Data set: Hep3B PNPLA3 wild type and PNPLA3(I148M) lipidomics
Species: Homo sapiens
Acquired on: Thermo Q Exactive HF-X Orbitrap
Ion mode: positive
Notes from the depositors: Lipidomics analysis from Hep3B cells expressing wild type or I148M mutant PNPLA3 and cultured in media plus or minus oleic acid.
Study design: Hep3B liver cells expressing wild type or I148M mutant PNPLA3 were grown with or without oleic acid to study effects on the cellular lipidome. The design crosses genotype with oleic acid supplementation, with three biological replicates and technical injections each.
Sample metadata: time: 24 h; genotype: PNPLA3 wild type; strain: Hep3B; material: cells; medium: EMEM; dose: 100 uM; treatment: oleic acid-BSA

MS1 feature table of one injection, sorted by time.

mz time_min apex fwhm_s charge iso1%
294.154 0.98 1.5e6 8 1 10
224.186 0.98 1.0e6 9 - -
322.186 0.99 2.6e6 8 1 14
310.222 0.99 7.3e5 8 - -
251.164 0.99 6.1e5 9 - -
261.110 1.01 6.6e6 8 1 13
259.123 1.01 1.4e6 8 1 24
239.128 1.01 6.9e5 8 - -
232.191 1.01 6.3e5 8 - -
273.091 1.03 1.1e6 8 1 18
228.196 1.06 1.6e6 10 1 15
357.956 1.07 3.4e6 7 1 11
343.209 1.09 1.2e6 9 1 17
366.285 1.10 8.0e5 9 1 21
299.183 1.12 2.4e6 8 1 12
318.191 1.12 1.8e6 9 1 14
294.227 1.12 1.6e6 9 - -
321.227 1.12 9.3e5 8 - -
489.302 1.12 7.3e5 10 - -
338.253 1.13 2.6e6 9 - -
322.259 1.13 1.1e6 7 1 17
277.201 1.13 7.3e5 7 - -
474.285 1.15 4.0e6 10 1 31
446.253 1.15 1.3e6 9 1 38
453.167 1.16 7.4e6 10 1 26
488.264 1.16 7.0e6 10 1 28
281.138 1.16 3.7e6 10 1 16
488.299 1.16 2.1e6 10 - -
514.316 1.16 1.7e6 10 - -
544.363 1.16 1.3e6 10 - -
473.264 1.16 9.2e5 11 - -
846.441 1.16 6.1e5 8 1 58
225.196 1.18 4.4e6 7 1 13
230.190 1.18 9.9e5 5 1 19
249.206 1.18 6.9e5 7 - -
504.276 1.18 6.3e5 12 - -
337.104 1.20 8.3e6 9 1 21
274.274 1.20 3.9e6 41 1 21
360.180 1.20 2.8e6 9 1 22
332.149 1.20 2.4e6 8 1 21
331.249 1.20 1.8e6 10 1 23
353.078 1.20 6.7e5 8 1 25
315.122 1.21 1.1e6 8 - -
288.289 1.23 3.2e6 10 1 18
343.295 1.23 2.5e6 8 1 20
240.232 1.23 9.8e5 8 1 18
272.258 1.26 1.2e6 9 1 17
230.248 1.38 2.0e6 7 1 16
306.264 1.39 5.0e6 7 1 19
289.237 1.39 6.7e5 7 1 20
381.110 1.42 1.1e6 10 1 22
388.212 1.44 5.1e6 10 1 24
254.248 1.44 8.0e5 10 1 21
433.177 1.45 6.2e5 11 1 29
360.180 1.48 4.2e6 10 1 23
288.253 1.48 3.4e6 10 1 17
343.154 1.48 2.9e6 10 1 23
387.191 1.48 9.7e5 10 1 26
312.230 1.50 9.3e5 9 1 19
258.222 1.50 7.4e5 7 1 21
298.274 1.53 2.4e6 8 1 20
280.263 1.53 2.3e6 7 1 19
291.232 1.53 1.0e6 12 1 22
267.172 1.56 5.5e6 10 1 14
298.347 1.58 8.6e5 13 1 23
342.167 1.61 1.8e6 10 1 20
579.293 1.61 1.4e6 9 - -
371.327 1.61 8.3e5 9 1 23
323.196 1.61 6.6e5 13 1 21
209.081 1.61 6.4e5 9 - -
301.141 1.63 7.2e6 10 1 18
324.217 1.63 2.4e6 13 1 19
317.115 1.64 1.8e6 9 1 19
316.321 1.66 7.2e5 18 1 21
340.230 1.66 6.4e5 8 1 22
268.263 1.68 8.6e5 13 1 18
286.274 1.68 6.4e5 11 1 23
468.308 1.74 2.4e6 9 1 25
568.340 1.77 1.0e6 10 1 33
468.389 1.79 1.1e6 12 1 26
688.520 1.79 9.1e5 72 1 39
732.547 1.79 6.6e5 39 1 42
512.416 1.80 1.5e6 45 1 25
526.293 1.80 9.5e5 7 1 29
332.331 1.88 2.3e6 12 1 26
544.340 1.88 1.7e6 15 1 34
403.233 1.88 6.5e5 12 1 20
318.300 1.88 6.1e5 11 1 19
494.324 1.90 7.2e6 12 1 28
502.293 1.90 1.8e6 7 1 28
425.214 1.90 7.9e5 12 1 21
520.340 1.91 1.4e6 17 1 30
258.279 1.91 6.9e5 8 1 18
482.324 2.08 2.4e6 10 1 27
316.285 2.08 1.0e6 12 1 20
326.378 2.10 1.7e6 14 1 22
330.337 2.16 1.1e6 11 1 25
339.289 2.21 1.9e6 7 1 24
511.303 2.21 6.6e5 8 1 29
746.562 2.22 9.3e5 64 1 44
508.340 2.22 8.8e5 10 1 27
302.305 2.24 2.6e6 8 1 20
658.510 2.29 1.7e6 72 - -
546.355 2.30 8.0e5 18 1 35
527.435 2.39 7.4e5 57 1 24
402.358 2.41 4.7e6 5 1 25
482.405 2.41 1.9e6 52 - -
688.520 2.44 1.5e6 15 1 35
350.326 2.46 1.2e6 23 - -
644.494 2.47 2.0e6 16 1 37
394.353 2.47 7.8e5 30 - -
400.342 2.49 6.2e6 7 1 25
600.468 2.50 3.0e6 12 1 34
311.256 2.50 1.1e6 19 1 18
438.379 2.52 1.3e6 32 1 24
556.442 2.53 3.5e6 16 1 33
493.123 2.55 7.6e5 11 - -
499.587 2.55 7.5e5 11 - -
429.261 2.56 1.5e6 7 1 26
286.310 2.56 7.1e5 9 1 19
518.322 2.58 8.7e6 8 1 26
512.416 2.58 5.0e6 14 1 30
534.295 2.58 7.3e5 8 1 30
483.408 2.58 6.2e5 45 - -
716.551 2.59 7.7e5 78 1 46
478.329 2.59 6.8e5 10 1 25
313.273 2.59 6.4e5 6 - -
468.389 2.61 3.7e6 14 1 27
415.320 2.63 6.6e5 5 1 21
424.363 2.64 2.7e6 14 1 24
540.447 2.65 1.6e6 95 1 32
407.336 2.65 6.7e5 14 - -
469.313 2.67 3.2e6 14 1 26
584.473 2.67 1.5e6 81 - -
648.423 2.67 6.4e5 20 - -
380.337 2.68 2.3e6 13 1 18
628.499 2.68 1.4e6 73 - -
672.525 2.68 1.1e6 73 1 38
492.389 2.68 7.4e5 9 1 30
551.381 2.70 8.3e6 9 1 28
363.310 2.70 1.2e6 13 1 20
525.859 2.70 7.4e5 6 - -
532.976 2.70 6.5e5 9 - -
567.355 2.72 7.4e5 10 - -
760.578 2.72 6.6e5 55 - -
544.337 2.73 3.0e6 10 1 31
428.373 2.73 2.6e6 10 1 27
336.310 2.73 7.3e5 13 1 20
486.346 2.75 1.1e6 7 - -
509.334 2.75 7.8e5 7 1 31
681.342 2.75 7.0e5 20 - -
360.362 2.76 1.7e6 13 1 23
297.240 2.78 7.2e5 15 1 20
529.361 2.79 1.3e6 13 1 40
330.300 2.79 9.6e5 11 1 26
420.332 2.84 6.4e5 15 1 28
376.263 2.89 1.9e6 10 1 31
654.332 2.89 1.9e6 11 1 36
637.305 2.89 1.5e6 13 1 35
650.438 2.89 6.8e5 19 1 38
480.345 3.03 3.0e6 12 1 26
622.408 3.09 6.4e5 35 1 38
408.293 3.11 5.8e6 10 1 27
470.215 3.11 2.6e6 10 1 26
482.361 3.16 2.6e6 13 1 25
510.356 3.19 7.5e6 12 1 29
358.368 3.25 1.0e6 11 1 24
508.377 3.31 8.8e5 13 - -
536.371 3.31 8.0e5 11 1 30
554.176 3.41 1.5e6 7 1 49
371.101 3.41 1.0e6 7 1 28
430.389 3.65 4.0e6 7 1 30
716.552 3.65 1.3e6 20 - -
672.526 3.71 2.2e6 20 1 34
628.499 3.76 2.9e6 19 1 38
353.266 3.78 1.3e6 8 1 19
428.373 3.79 1.4e6 9 1 27
717.547 3.81 8.8e5 6 1 42
584.473 3.82 4.3e6 18 1 32
650.439 3.86 4.4e6 27 1 37
540.447 3.89 5.1e6 16 1 33
524.408 3.91 9.9e5 14 - -
677.458 3.93 1.5e6 20 1 25
527.899 3.93 9.7e5 8 - -
520.878 3.93 8.8e5 9 - -
506.360 3.93 6.4e5 12 - -
496.421 3.94 4.8e6 15 1 27
1047.734 3.96 8.3e5 7 1 53
676.454 3.97 3.5e6 19 - -
562.327 3.97 1.3e6 9 1 27
743.560 4.00 3.1e6 14 1 47
738.605 4.00 2.8e6 7 1 44
357.300 4.00 1.9e6 14 1 24
339.289 4.00 1.8e6 8 1 23
265.252 4.00 1.6e6 7 1 22
735.575 4.00 1.6e6 6 1 42
756.615 4.00 1.2e6 7 1 44
761.572 4.00 1.0e6 14 1 50
374.326 4.00 1.0e6 7 1 20
441.252 4.00 9.2e5 14 1 20
